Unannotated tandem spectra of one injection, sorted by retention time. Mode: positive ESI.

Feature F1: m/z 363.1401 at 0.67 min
[305.0937, 18], [304.0918, 100], [278.1125, 29], [276.0958, 10], [265.1525, 10], [260.1010, 60], [232.1081, 20], [219.0799, 10], [215.1337, 9], [188.0901, 13], [187.1434, 19], [171.0988, 9], [156.0674, 10], [150.0548, 9], [128.0677, 10], [120.0767, 11], [113.0728, 9], [111.0564, 9], [110.0719, 25], [98.0969, 9], [87.0418, 12], [84.0797, 12]

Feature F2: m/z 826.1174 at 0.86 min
[624.0345, 3], [623.0320, 17], [622.1318, 2], [622.0278, 100], [621.9629, 1], [540.0067, 4], [477.9831, 1], [206.0998, 3], [205.0972, 14], [189.0733, 7], [188.0706, 41], [159.0938, 1], [147.0630, 1], [146.0594, 2]

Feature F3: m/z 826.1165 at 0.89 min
[624.0363, 3], [623.0305, 14], [622.0280, 100], [540.0054, 2], [206.1011, 3], [205.0973, 19], [189.0733, 7], [188.0710, 41], [159.0918, 1], [146.0598, 3], [144.0793, 1]

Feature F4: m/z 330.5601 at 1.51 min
[283.0286, 7], [282.0267, 34], [264.0167, 30], [254.0332, 12], [247.0110, 5], [246.0069, 29], [238.0387, 11], [236.0227, 13], [234.0057, 5], [224.0218, 8], [220.0274, 12], [218.0100, 6], [210.0432, 8], [208.0602, 13], [206.0111, 13], [202.0190, 11], [184.0066, 7], [163.0590, 11], [162.0546, 100], [144.0465, 7], [134.0614, 6], [116.0507, 6]

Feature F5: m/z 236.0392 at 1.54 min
[231.9684, 15], [224.0199, 8], [220.0317, 13], [218.0144, 10], [205.9873, 10], [202.0231, 8], [200.0017, 19], [192.0354, 17], [190.0481, 10], [190.0188, 8], [184.0045, 9], [174.0225, 7], [163.0583, 16], [162.0543, 100], [147.0601, 9], [146.0586, 8], [144.0450, 44], [134.0601, 19], [133.9711, 7], [120.0786, 11], [116.0483, 24], [107.0483, 12]

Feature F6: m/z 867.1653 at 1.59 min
[473.0721, 2], [472.0739, 7], [471.0696, 29], [455.0637, 6], [454.0612, 27], [453.0595, 100], [282.0274, 8], [264.0174, 5], [246.0070, 2], [208.0610, 1]

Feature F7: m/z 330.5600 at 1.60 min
[282.0281, 19], [264.0184, 16], [256.0494, 4], [254.0323, 7], [246.0073, 14], [238.0390, 7], [236.0234, 4], [234.0057, 3], [224.0222, 5], [220.0271, 10], [218.0110, 4], [208.0588, 4], [206.0122, 7], [202.0182, 9], [192.0336, 5], [190.0504, 5], [184.0068, 3], [174.0239, 6], [163.0574, 8], [162.0550, 100], [144.0427, 10], [134.0593, 5]

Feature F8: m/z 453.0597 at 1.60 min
[453.0612, 16], [357.2028, 11], [300.0377, 26], [283.0296, 20], [282.0276, 100], [265.0211, 26], [264.0172, 100], [256.0482, 13], [249.0679, 12], [247.0126, 13], [246.0101, 56], [238.0378, 13], [236.0234, 14], [230.0803, 13], [230.0413, 19], [220.0271, 30], [202.0161, 26], [178.0475, 15], [170.0566, 12], [162.0796, 13], [162.0555, 45], [110.0718, 18]

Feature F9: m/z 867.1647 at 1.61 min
[473.0733, 1], [472.0713, 5], [471.0689, 29], [455.0623, 5], [454.0629, 24], [453.0596, 100], [300.0371, 1], [283.0277, 2], [282.0289, 6], [264.0188, 4], [246.0064, 3], [208.0620, 1], [162.0544, 1]

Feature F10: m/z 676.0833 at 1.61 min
[471.0353, 8], [470.0343, 25], [469.0310, 100], [467.0375, 8], [452.0249, 6], [451.0196, 15], [441.0385, 7], [427.0345, 4], [426.0436, 6], [425.0394, 17], [424.0294, 16], [423.0254, 24], [413.0434, 5], [399.0633, 19], [397.0496, 18], [396.0385, 15], [381.0544, 12], [379.0315, 9], [378.0269, 9], [353.0606, 7], [295.0902, 5], [162.0555, 12]

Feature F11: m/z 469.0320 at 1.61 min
[423.0231, 32], [399.0639, 64], [398.0490, 39], [397.0471, 75], [395.0353, 40], [379.0326, 75], [377.0188, 31], [371.0694, 29], [354.0684, 28], [353.0548, 35], [282.0280, 35], [265.9756, 35], [265.1524, 31], [264.0172, 35], [262.0148, 74], [216.1095, 28], [208.0620, 37], [206.0952, 34], [189.0740, 32], [188.0707, 100], [162.0553, 54], [120.0826, 46]

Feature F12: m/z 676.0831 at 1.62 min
[471.0377, 7], [470.0329, 25], [469.0308, 100], [467.0402, 8], [451.0188, 10], [426.0440, 6], [425.0410, 13], [424.0311, 11], [423.0242, 36], [399.0635, 17], [398.0461, 6], [397.0463, 26], [396.0372, 14], [395.0354, 9], [381.0518, 6], [379.0335, 8], [378.0278, 9], [377.0237, 6], [353.0576, 6], [295.0943, 7], [208.0592, 9], [162.0536, 7]

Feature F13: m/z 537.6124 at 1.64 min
[472.0735, 2], [471.0691, 11], [455.0630, 2], [454.0619, 10], [453.0583, 48], [300.0388, 6], [286.0196, 2], [284.0315, 2], [283.0318, 4], [282.0278, 35], [265.0213, 3], [264.0177, 25], [247.0109, 2], [246.0072, 14], [236.0371, 3], [209.0623, 5], [208.0602, 34], [202.0166, 2], [191.0547, 2], [190.0497, 25], [163.0587, 9], [162.0546, 100]

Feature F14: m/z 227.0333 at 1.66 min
[224.0243, 14], [220.0286, 35], [218.0119, 18], [210.0453, 14], [206.0145, 24], [202.0183, 17], [200.0014, 10], [192.0324, 16], [190.0163, 9], [185.0105, 19], [184.0063, 28], [174.0235, 9], [172.0048, 15], [163.0557, 15], [162.0552, 100], [148.0392, 21], [145.0463, 15], [144.0453, 52], [134.0606, 14], [121.1030, 9], [117.0420, 9], [116.0493, 14]

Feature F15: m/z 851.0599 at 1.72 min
[646.1481, 4], [645.0198, 5], [644.0104, 10], [623.0294, 4], [602.0295, 3], [538.5527, 3], [497.0962, 3], [457.0924, 3], [439.0745, 14], [438.0865, 6], [437.0813, 14], [425.0409, 3], [347.1342, 3], [298.0875, 3], [231.1693, 4], [231.0457, 14], [230.0422, 100], [229.1530, 4], [208.0625, 3], [163.0682, 4], [77.9619, 3], [71.9897, 3]

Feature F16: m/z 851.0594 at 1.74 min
[644.0057, 22], [582.5564, 3], [544.7197, 4], [490.0559, 4], [457.0921, 3], [439.0689, 14], [438.0832, 4], [437.0843, 10], [437.0130, 3], [377.0499, 3], [341.1487, 3], [232.1748, 5], [231.1693, 5], [231.0456, 18], [230.0422, 100], [229.8633, 3], [192.9718, 3], [186.0753, 4], [180.1999, 3], [147.1099, 4], [111.8953, 3], [96.9393, 3]

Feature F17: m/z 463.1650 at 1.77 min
[306.1451, 4], [292.1281, 4], [282.0256, 10], [280.1240, 4], [279.1334, 4], [269.0854, 5], [264.0222, 4], [257.1209, 17], [256.1149, 100], [256.0597, 4], [238.1056, 5], [230.0457, 7], [229.0735, 5], [201.0583, 4], [200.1465, 4], [172.0616, 4], [171.0535, 4], [170.1013, 4], [162.0573, 6], [144.0660, 4], [129.1001, 5], [121.0614, 4]

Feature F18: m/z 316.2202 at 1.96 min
[302.1239, 31], [284.1132, 29], [277.1292, 100], [259.1177, 54], [248.1056, 9], [233.1396, 16], [233.0882, 13], [231.0770, 63], [202.1021, 9], [187.0840, 9], [176.0696, 10], [162.0558, 19], [151.0624, 13], [150.0554, 13], [134.0595, 18], [132.0453, 22], [120.0450, 9], [116.0686, 13], [113.0696, 12], [111.0559, 19], [106.0681, 14], [86.0954, 12]

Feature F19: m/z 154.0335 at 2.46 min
[147.0618, 10], [146.0605, 74], [145.0529, 25], [135.0237, 11], [134.0045, 9], [132.0396, 9], [129.0524, 27], [128.0496, 100], [126.0576, 9], [119.0727, 7], [119.0498, 12], [118.0639, 10], [118.0424, 8], [117.0612, 7], [116.0465, 9], [108.0636, 9], [107.0451, 8], [103.8645, 8], [101.0394, 19], [96.0645, 9], [90.9589, 8], [55.0501, 8]

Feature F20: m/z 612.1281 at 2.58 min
[552.2672, 2], [441.0818, 2], [440.0819, 6], [439.0788, 19], [423.0768, 2], [422.0704, 24], [421.0696, 100], [420.1281, 3], [403.0587, 2], [284.0481, 8], [279.1635, 2], [267.0372, 7], [266.0334, 64], [249.0258, 7], [248.0231, 52], [231.0171, 4], [230.0123, 32], [213.1294, 2], [192.0674, 2], [181.0667, 2], [162.0551, 2], [146.0640, 3]

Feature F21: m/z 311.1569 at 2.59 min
[311.1526, 8], [295.0932, 8], [267.1310, 5], [186.0207, 5], [177.0669, 5], [176.0535, 8], [148.1051, 8], [146.0607, 8], [138.0440, 7], [137.0416, 11], [136.0392, 100], [134.0592, 6], [132.0803, 7], [123.0472, 4], [111.0567, 4], [110.0704, 4], [109.1063, 4], [108.0460, 13], [106.0642, 5], [96.0429, 8], [86.0942, 5], [83.0884, 4]

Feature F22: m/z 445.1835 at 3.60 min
[445.1832, 100], [377.2145, 28], [363.1868, 12], [340.1943, 16], [299.1352, 18], [239.1516, 12], [211.1104, 16], [209.1410, 12], [195.1153, 20], [190.0667, 13], [183.1482, 18], [180.1052, 14], [171.1149, 13], [161.0939, 14], [140.0699, 13], [129.1008, 13], [128.0665, 13], [123.0428, 14], [121.0834, 13], [109.0987, 14], [107.0821, 12], [86.0978, 16]

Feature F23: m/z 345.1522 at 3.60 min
[345.1515, 75], [287.1456, 19], [274.1358, 10], [273.1303, 100], [265.1927, 7], [243.1328, 7], [215.1252, 7], [201.1050, 7], [192.0975, 7], [184.0945, 11], [174.0383, 23], [168.0999, 7], [167.0896, 7], [159.1181, 7], [159.0947, 7], [145.1047, 7], [136.0725, 13], [120.0852, 7], [116.0666, 7], [110.0623, 9], [109.0655, 9], [94.0635, 8]

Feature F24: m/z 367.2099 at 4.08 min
[367.2059, 100], [365.1916, 37], [301.1447, 28], [255.1339, 33], [253.1679, 29], [237.0885, 22], [227.1443, 43], [213.1293, 23], [199.1469, 23], [199.1097, 33], [190.0833, 27], [185.0947, 27], [166.1216, 37], [163.0378, 22], [157.1034, 25], [147.1161, 21], [134.1007, 22], [133.1018, 26], [109.1013, 32], [107.0815, 34], [105.0692, 27], [95.0836, 28]

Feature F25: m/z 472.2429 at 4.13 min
[472.2409, 2], [469.3120, 2], [451.1605, 2], [369.1920, 3], [351.1834, 3], [349.1656, 3], [348.1612, 2], [347.1583, 16], [303.1697, 13], [247.0896, 2], [229.0726, 3], [211.0661, 2], [181.1044, 11], [180.1017, 100], [179.0960, 1], [169.0701, 2], [168.0650, 9], [156.0767, 2], [138.0910, 2], [124.0762, 5], [120.0813, 2], [97.0622, 2]

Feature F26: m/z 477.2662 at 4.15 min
[477.2662, 95], [459.2573, 2], [451.1679, 2], [406.2473, 24], [405.3127, 4], [405.2458, 100], [403.2383, 3], [361.1800, 3], [351.1809, 4], [347.2018, 4], [287.1131, 3], [273.0433, 5], [272.0373, 6], [229.0783, 3], [228.0487, 4], [211.0731, 3], [191.0650, 3], [187.1464, 2], [180.1013, 3], [171.1186, 3], [135.0777, 2], [97.1019, 3]

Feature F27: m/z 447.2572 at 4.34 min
[447.2549, 84], [445.2538, 5], [395.2975, 4], [376.2383, 19], [375.2350, 100], [317.1892, 3], [287.2000, 4], [287.1599, 12], [255.2097, 4], [253.1938, 5], [243.0863, 5], [241.1521, 4], [213.1596, 6], [197.1272, 3], [185.1315, 3], [177.0552, 4], [161.0946, 4], [159.1176, 3], [145.1027, 5], [140.1063, 4], [137.0582, 3], [134.0267, 4]

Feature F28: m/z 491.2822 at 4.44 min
[491.2821, 100], [475.3122, 2], [433.2736, 3], [421.2640, 3], [420.2652, 20], [419.2610, 67], [407.2534, 3], [389.2405, 3], [361.2184, 3], [351.1893, 4], [313.1914, 3], [255.1717, 4], [175.1496, 3], [173.1338, 3], [173.0615, 2], [157.1011, 4], [149.0964, 2], [149.0583, 3], [136.0777, 2], [119.0850, 2], [107.0850, 2], [105.0682, 5]

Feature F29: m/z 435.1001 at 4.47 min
[435.0993, 17], [417.2586, 3], [417.0886, 7], [384.2475, 4], [368.2169, 4], [319.1917, 3], [255.2054, 4], [240.0993, 4], [231.0533, 8], [230.0581, 23], [229.0551, 100], [228.0484, 99], [216.1061, 5], [189.0340, 3], [188.0361, 6], [187.1438, 3], [159.1179, 6], [145.1008, 4], [137.0580, 6], [124.0400, 5], [119.0826, 3], [109.0988, 3]

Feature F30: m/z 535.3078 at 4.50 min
[535.3063, 100], [533.3538, 2], [533.3086, 5], [517.2967, 3], [479.3459, 3], [465.2917, 4], [464.2886, 13], [463.2877, 66], [451.3076, 3], [337.2515, 2], [327.1783, 2], [299.1284, 3], [264.1252, 3], [255.1126, 3], [189.0867, 3], [181.0502, 3], [177.0542, 3], [166.0844, 3], [149.0967, 3], [149.0574, 3], [133.1013, 3], [116.0725, 2]

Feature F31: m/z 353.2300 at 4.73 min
[353.2288, 100], [305.1199, 15], [225.1622, 21], [223.1482, 15], [199.1451, 17], [183.1127, 20], [179.0705, 15], [173.1361, 23], [171.1155, 21], [161.1281, 19], [157.1000, 19], [155.0842, 19], [147.1146, 31], [145.1002, 25], [143.0834, 20], [131.0842, 27], [121.1004, 28], [119.0842, 18], [117.0707, 17], [107.0842, 25], [105.0689, 15], [95.0858, 17]

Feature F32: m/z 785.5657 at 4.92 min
[383.3251, 2], [381.3011, 3], [380.2979, 23], [379.2951, 100], [379.2444, 2], [377.2278, 1], [365.3160, 10], [363.2898, 2], [362.2870, 16], [361.2845, 65], [348.2901, 1], [345.2584, 2], [344.2581, 7], [317.2072, 1], [299.1979, 3], [290.2110, 3], [273.1845, 3], [245.1896, 1], [203.1048, 1], [151.0757, 1]

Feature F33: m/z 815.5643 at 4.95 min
[407.2768, 15], [391.2816, 7], [390.2714, 15], [389.2681, 39], [374.2748, 14], [373.2726, 67], [372.2610, 23], [371.2573, 67], [356.2658, 23], [355.2626, 98], [354.2498, 24], [353.2468, 100], [337.2511, 12], [336.2395, 7], [335.2365, 29], [319.2396, 6], [317.2267, 7], [271.1692, 15], [253.1570, 7], [245.1524, 11], [161.1336, 6], [159.1169, 10]

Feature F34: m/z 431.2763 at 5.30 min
[431.2754, 100], [429.2610, 10], [413.3057, 7], [412.2083, 5], [395.2937, 7], [389.2675, 5], [355.2584, 9], [253.1936, 7], [241.1669, 5], [239.1236, 5], [213.1628, 6], [211.1515, 7], [185.1363, 9], [183.1182, 5], [159.1181, 10], [153.1260, 5], [147.1148, 7], [135.1144, 5], [133.1008, 5], [109.0997, 6], [105.0707, 5], [93.0703, 5]

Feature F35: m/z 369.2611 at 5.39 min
[369.2597, 100], [367.2411, 6], [355.2641, 8], [287.1936, 5], [227.1367, 5], [225.1662, 5], [223.1464, 6], [199.1443, 6], [187.1512, 6], [185.1313, 5], [183.1209, 7], [178.0954, 5], [169.1031, 12], [162.0949, 6], [159.1172, 10], [149.1295, 6], [143.0858, 5], [131.0860, 5], [121.0983, 8], [119.0842, 5], [107.0833, 6], [105.0688, 7]

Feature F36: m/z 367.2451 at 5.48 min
[367.2456, 100], [365.3133, 23], [365.2682, 32], [349.2927, 21], [348.2870, 45], [334.3074, 28], [330.2813, 18], [196.0496, 14], [193.1089, 14], [192.1051, 14], [162.1456, 17], [161.1311, 17], [157.1049, 14], [149.0968, 18], [147.1222, 19], [138.1268, 19], [135.1191, 14], [135.0785, 17], [134.0576, 14], [122.0721, 14], [121.1032, 15], [107.0843, 27]

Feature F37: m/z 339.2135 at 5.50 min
[339.2137, 59], [337.2395, 19], [337.2301, 14], [337.2157, 15], [297.1486, 12], [282.0266, 33], [246.0086, 16], [230.0568, 15], [229.0517, 17], [228.0475, 100], [227.1500, 11], [220.0250, 15], [212.1497, 16], [199.1486, 12], [182.0621, 15], [177.1267, 19], [145.1006, 25], [136.0444, 12], [133.1022, 12], [121.0688, 18], [105.0688, 27], [82.0713, 11]

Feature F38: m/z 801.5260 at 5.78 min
[429.2596, 1], [415.2715, 1], [414.2686, 10], [413.2659, 41], [412.2539, 25], [411.2515, 100]

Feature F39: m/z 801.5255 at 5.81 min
[445.2240, 1], [437.1946, 3], [431.2731, 3], [429.2593, 3], [415.2713, 4], [414.2687, 21], [413.2661, 100], [412.2530, 27], [411.2507, 83], [392.2857, 1], [391.2830, 2], [374.2753, 1], [373.2727, 3], [355.2613, 1]

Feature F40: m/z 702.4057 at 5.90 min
[699.4996, 6], [587.3383, 6], [474.2573, 13], [447.2717, 6], [446.2613, 6], [413.2655, 5], [402.2363, 5], [391.2447, 5], [373.2726, 6], [355.2642, 10], [335.2186, 14], [334.1834, 21], [333.1798, 100], [309.2593, 6], [299.1383, 7], [287.1754, 16], [279.2314, 5], [243.1460, 6], [229.1550, 6], [176.1044, 5], [158.1163, 6], [116.0690, 7]

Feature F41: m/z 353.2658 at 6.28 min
[353.2636, 100], [337.2557, 24], [301.2168, 17], [247.1689, 23], [239.1873, 17], [215.1809, 17], [211.1520, 15], [203.1390, 17], [199.1532, 17], [189.1647, 18], [187.1444, 16], [177.1206, 16], [163.1141, 16], [145.1008, 16], [144.0973, 16], [141.0683, 14], [133.0999, 18], [131.0866, 22], [119.0835, 15], [109.1024, 18], [107.0843, 22], [105.0679, 19]

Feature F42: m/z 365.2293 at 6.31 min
[365.2288, 100], [342.6563, 13], [333.1408, 11], [322.9907, 11], [300.2506, 12], [294.2766, 11], [282.2980, 11], [248.0842, 11], [248.0216, 12], [241.1643, 12], [238.0306, 12], [199.0365, 11], [195.1516, 11], [186.0431, 11], [171.1215, 11], [159.0845, 13], [147.0826, 11], [145.1053, 12], [132.0968, 11], [107.0843, 17], [97.0980, 11], [95.0857, 11]

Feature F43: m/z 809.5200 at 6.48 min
[809.5222, 100], [739.5066, 2], [738.5100, 3], [737.5012, 9], [497.3298, 1], [482.3394, 1], [481.2865, 1], [481.2060, 2], [478.2670, 1], [461.3048, 1], [451.2349, 1], [381.2077, 1], [352.2542, 1], [351.2515, 5], [336.2230, 1], [335.2164, 4], [322.1550, 1], [255.0426, 1], [227.1769, 2], [209.1230, 1], [131.0677, 2], [109.1035, 1]

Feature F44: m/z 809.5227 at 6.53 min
[809.5211, 100], [807.5084, 1], [739.5137, 1], [738.5028, 2], [737.5013, 7], [726.3717, 1], [648.9360, 1], [499.2827, 1], [496.2016, 1], [483.3065, 2], [481.2921, 1], [415.3144, 1], [406.3010, 1], [403.1988, 1], [369.2104, 1], [351.2499, 3], [348.0092, 1], [338.2689, 1], [338.1997, 1], [281.1634, 1], [191.1124, 1], [149.0956, 1]

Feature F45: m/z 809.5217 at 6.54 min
[809.5208, 100], [739.5031, 1], [738.5067, 1], [737.5012, 4], [491.2641, 1], [483.3086, 1], [481.3313, 1], [479.2864, 1], [427.2802, 3], [405.2545, 2], [403.2012, 1], [403.1652, 1], [387.3073, 1], [371.2975, 1], [369.2810, 1], [355.2651, 1], [351.2512, 3], [347.2183, 1], [338.2696, 1], [223.1439, 1], [202.1645, 1], [131.0732, 2]

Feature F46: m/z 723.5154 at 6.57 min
[635.9138, 2], [635.4099, 2], [610.4242, 1], [443.2767, 2], [429.2899, 6], [428.2856, 26], [427.2819, 100], [426.9332, 1], [426.2703, 2], [425.2661, 6], [423.2397, 1], [320.2259, 5], [319.2237, 26], [319.1541, 1], [317.2074, 2], [316.1972, 1], [315.1877, 1], [301.2126, 3], [279.2401, 1]

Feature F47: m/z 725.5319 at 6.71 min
[445.2913, 2], [429.2872, 5], [428.2846, 26], [427.2819, 100], [426.2681, 4], [425.2654, 17], [321.2406, 2], [317.2090, 1]

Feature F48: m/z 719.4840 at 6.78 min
[443.2755, 1], [428.2842, 12], [427.2805, 52], [426.2695, 20], [425.2656, 100], [406.3028, 1], [405.2967, 2], [373.2751, 1], [319.2206, 1], [318.2110, 7], [317.2084, 42]

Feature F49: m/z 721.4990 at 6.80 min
[635.9194, 1], [635.4135, 2], [445.2926, 3], [443.2751, 1], [431.3197, 3], [429.2869, 5], [428.2840, 26], [427.2808, 100], [426.3226, 1], [426.2686, 20], [425.3204, 2], [425.2655, 73], [421.2331, 2], [405.3006, 1], [321.2418, 2], [319.2141, 3], [318.2118, 21], [317.2083, 96]

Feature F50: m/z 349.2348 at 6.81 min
[349.2335, 100], [331.3127, 20], [261.1104, 15], [226.2011, 15], [223.0945, 16], [218.0653, 15], [215.1716, 15], [180.1360, 25], [179.1368, 16], [163.0073, 15], [151.0748, 40], [150.0558, 17], [146.1039, 15], [136.0466, 16], [121.0965, 15], [119.0840, 15], [107.0880, 16], [107.0512, 15], [97.0627, 16], [93.0738, 17], [79.0516, 19], [67.9541, 15]

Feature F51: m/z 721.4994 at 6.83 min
[635.4051, 2], [445.2887, 3], [443.2793, 1], [431.3251, 2], [429.2853, 6], [428.2848, 30], [427.2810, 100], [426.2674, 12], [425.2649, 46], [421.2316, 1], [405.2956, 1], [381.2310, 1], [355.2593, 2], [321.2404, 2], [319.2152, 3], [318.2120, 19], [317.2082, 94], [297.2475, 1], [293.2119, 1], [179.1423, 1]

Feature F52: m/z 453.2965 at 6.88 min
[453.2962, 100], [357.2768, 18], [355.2065, 15], [337.2069, 14], [317.2586, 18], [317.2083, 16], [313.1170, 14], [257.2284, 19], [233.1210, 14], [203.1266, 14], [196.1107, 14], [181.1380, 17], [175.1116, 14], [170.1064, 16], [165.0917, 31], [163.0835, 14], [159.1166, 19], [151.0811, 15], [149.0945, 18], [113.9657, 14], [109.0640, 22], [105.0701, 24]

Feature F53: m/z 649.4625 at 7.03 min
[649.4637, 100], [647.4424, 4], [647.4082, 4], [629.3860, 2], [381.2271, 2], [369.1779, 2], [367.2216, 2], [355.2425, 2], [355.1888, 2], [352.2805, 2], [352.2549, 3], [351.1688, 3], [337.2358, 13], [336.2201, 2], [335.2175, 9], [317.2091, 2], [199.1475, 2], [175.1312, 2], [173.1035, 2], [161.1347, 2], [135.1115, 2], [121.1007, 2]

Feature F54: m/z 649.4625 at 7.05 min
[649.4637, 100], [647.4388, 8], [613.6752, 5], [427.2796, 9], [369.1655, 9], [357.1891, 6], [353.2694, 7], [353.2302, 10], [352.2793, 14], [352.1595, 7], [351.2531, 9], [351.1620, 14], [350.2389, 6], [337.2328, 8], [336.2259, 6], [335.2152, 8], [320.2250, 8], [319.2251, 10], [267.0728, 6], [266.1231, 5], [231.0587, 6], [117.0918, 6]

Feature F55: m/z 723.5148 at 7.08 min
[721.4680, 4], [687.4465, 4], [485.8148, 4], [448.3054, 4], [447.3049, 5], [431.3127, 4], [430.2987, 8], [429.2977, 34], [428.2861, 31], [427.2813, 89], [425.2633, 4], [349.2342, 5], [321.2350, 4], [320.2268, 18], [319.2222, 100], [318.2138, 7], [317.2064, 38], [291.2283, 4], [247.2104, 4], [195.1395, 5], [133.0860, 7], [81.0694, 4]

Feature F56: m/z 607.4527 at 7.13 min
[607.4548, 31], [604.4342, 7], [561.3398, 9], [523.2683, 7], [340.2820, 11], [339.2736, 8], [331.2338, 7], [327.2298, 10], [321.2276, 8], [319.2237, 58], [312.2227, 22], [311.2191, 100], [301.1390, 10], [293.1994, 11], [291.2289, 9], [261.1331, 7], [235.1227, 7], [191.1208, 7], [147.1305, 7], [131.0699, 9], [109.0891, 7], [95.0850, 7]

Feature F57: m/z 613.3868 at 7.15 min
[613.3811, 100], [610.3873, 8], [578.8669, 8], [578.3718, 29], [577.8781, 18], [577.3781, 51], [430.2871, 8], [341.2837, 8], [337.1073, 9], [335.1199, 8], [319.2228, 32], [315.1855, 7], [279.2309, 9], [211.1462, 7], [171.1110, 7], [157.1223, 7], [139.1318, 7], [133.0908, 9], [132.0724, 9], [131.0714, 33], [124.1300, 7], [117.0877, 11]

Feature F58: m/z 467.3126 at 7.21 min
[467.3099, 100], [465.3046, 4], [429.2981, 13], [422.1526, 3], [417.2207, 3], [376.2182, 3], [371.2959, 6], [351.7686, 3], [340.2171, 4], [317.2464, 12], [237.1449, 4], [215.1792, 5], [212.1497, 4], [210.1363, 4], [201.1629, 5], [189.0951, 4], [166.1058, 4], [165.0978, 4], [159.1223, 4], [150.9444, 3], [149.0964, 16], [97.0686, 4]

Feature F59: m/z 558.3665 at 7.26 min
[535.3109, 59], [479.2646, 39], [477.2654, 100], [447.2851, 36], [419.2209, 85], [362.1878, 49], [361.1909, 75], [303.1380, 49], [294.0005, 39], [286.1412, 36], [284.2990, 40], [263.0417, 37], [245.1933, 56], [233.1820, 40], [205.1093, 48], [147.0660, 65], [117.0912, 61], [115.0754, 52], [103.0749, 37], [103.0372, 60], [99.0808, 41], [97.0660, 41]

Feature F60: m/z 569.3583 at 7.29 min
[569.3565, 100], [540.8499, 11], [538.3040, 6], [535.2980, 7], [533.8449, 6], [483.1586, 6], [478.2579, 9], [477.2625, 6], [447.2935, 6], [437.7334, 6], [409.7988, 6], [321.2401, 7], [313.1978, 9], [310.1902, 6], [291.2200, 8], [277.1875, 8], [255.1602, 7], [205.1092, 8], [201.1708, 6], [133.0994, 6], [117.1090, 7], [87.0448, 11]

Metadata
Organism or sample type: Mus musculus
MS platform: maXis
Study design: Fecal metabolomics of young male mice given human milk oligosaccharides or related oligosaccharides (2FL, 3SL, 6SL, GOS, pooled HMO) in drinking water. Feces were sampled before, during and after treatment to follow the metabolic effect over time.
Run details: time: day after treatment: d16; treatment stage: Post-treatment; method: C18 reverse phase, positive ESI LC-MS/MS; treatment: drinking water only (control); material: feces
